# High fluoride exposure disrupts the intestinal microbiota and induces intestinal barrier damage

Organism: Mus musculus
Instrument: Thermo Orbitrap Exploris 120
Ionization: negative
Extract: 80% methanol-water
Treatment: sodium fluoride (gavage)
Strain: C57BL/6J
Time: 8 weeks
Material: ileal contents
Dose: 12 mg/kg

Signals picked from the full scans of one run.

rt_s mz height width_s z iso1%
298 459.2718 1.1e6 3 1 26
298 863.5321 1.0e6 3 1 85
298 891.5986 6.0e5 2 1 73
298 269.1753 4.7e5 2 - -
298 441.2404 4.6e5 4 - -
298 87.1763 4.5e5 1 - -
298 476.1815 4.3e5 2 - -
298 919.5585 4.2e5 4 - -
298 885.5015 4.0e5 2 1 57
299 509.2206 3.2e6 2 1 34
299 539.2152 1.2e6 3 1 34
299 819.5526 1.1e6 2 1 54
299 647.3419 6.0e5 2 1 36
299 487.2360 4.3e5 6 - -
299 663.2115 3.9e5 3 - -
299 311.1679 3.8e5 7 - -
299 632.2999 2.4e6 3 1 38
299 483.2724 8.3e5 28 - -
299 225.0611 5.7e5 77 - -
299 317.6398 3.7e5 7 - -
299 467.2639 2.2e6 2 1 27
299 217.8534 1.4e6 15 - -
299 313.2378 1.0e6 3 1 23
299 115.9204 2.7e6 1 - -
299 525.3024 9.6e5 16 - -
299 325.2014 4.8e5 3 - -
299 296.1859 3.9e5 2 - -
300 552.3318 1.2e6 3 1 42
300 309.2064 8.9e5 6 1 21
300 396.2203 7.0e5 3 1 34
300 414.2851 6.1e5 3 1 29
300 316.7782 5.9e5 6 - -
300 234.8193 5.6e5 10 - -
300 777.5299 5.0e5 2 1 40
300 349.2009 5.0e5 6 - -
300 727.2385 3.8e5 2 1 43
300 329.2327 3.8e5 19 - -
300 305.1239 1.7e6 13 - -
300 431.2585 5.3e5 2 1 26
300 431.2427 1.3e6 2 1 28
300 509.3108 5.5e5 2 1 40
300 499.2725 4.6e5 11 - -
301 448.3057 3.2e6 2 1 28
301 495.3318 1.1e6 3 1 33
301 296.6163 7.2e5 18 - -
301 548.2309 6.7e5 3 - -
301 101.0242 4.6e5 26 - -
301 362.2901 1.0e6 2 1 19
301 483.2954 9.7e5 3 1 31
301 352.2612 4.0e5 2 - -
301 372.2203 1.4e6 4 1 22
301 519.3321 1.3e6 3 1 36
301 257.1753 1.1e6 3 1 13
301 505.3163 9.1e5 3 1 28
301 526.3207 1.8e6 2 1 37
301 420.2205 7.7e5 3 - -
301 571.2358 6.4e5 3 1 44
301 556.3400 5.3e5 1 1 25
301 434.2621 4.0e5 3 - -
302 517.3163 3.2e6 3 1 35
302 620.2886 2.0e6 2 1 39
302 192.9284 6.8e5 32 - -
302 879.5972 5.4e5 3 1 75
302 443.2791 2.0e6 3 1 32
302 489.2849 1.5e6 2 1 26
302 349.2373 9.7e5 3 1 26
302 305.6256 6.2e5 12 - -
302 513.2881 1.5e6 18 1 37
302 399.3218 9.4e5 2 1 26
302 928.6506 4.2e5 3 1 56
303 115.9204 2.6e6 3 - -
303 448.2154 1.2e6 9 1 28
303 469.2956 8.8e5 3 1 35
303 545.3132 2.5e6 5 - -
303 555.2101 6.9e5 8 - -
303 484.3277 4.6e5 2 - -
303 599.2304 1.3e6 3 1 45
303 907.5932 6.9e5 3 1 74
303 538.3516 5.7e5 3 - -
303 407.3249 5.6e5 2 - -
303 501.3439 4.9e5 2 - -
303 590.3242 1.6e6 3 1 37
303 817.5721 6.5e5 4 - -
303 463.3413 4.5e5 3 - -
304 962.6343 3.0e6 2 1 70
304 416.2907 1.4e6 2 1 27
304 944.6241 6.5e5 2 1 54
304 622.3345 4.6e5 3 1 62
304 485.3275 3.9e5 3 1 36
304 700.2773 3.8e5 3 1 61
304 389.2685 2.3e6 3 1 26
304 797.5561 1.7e6 3 1 67
304 937.5689 8.5e5 4 1 55
304 431.3271 5.8e5 2 1 29
304 408.1842 4.5e5 3 1 24
304 305.1751 2.5e6 3 1 23
304 351.1802 2.2e6 2 1 24
304 425.2451 1.1e6 3 1 31
304 713.4621 8.8e5 2 1 41
304 631.3473 8.7e5 6 - -
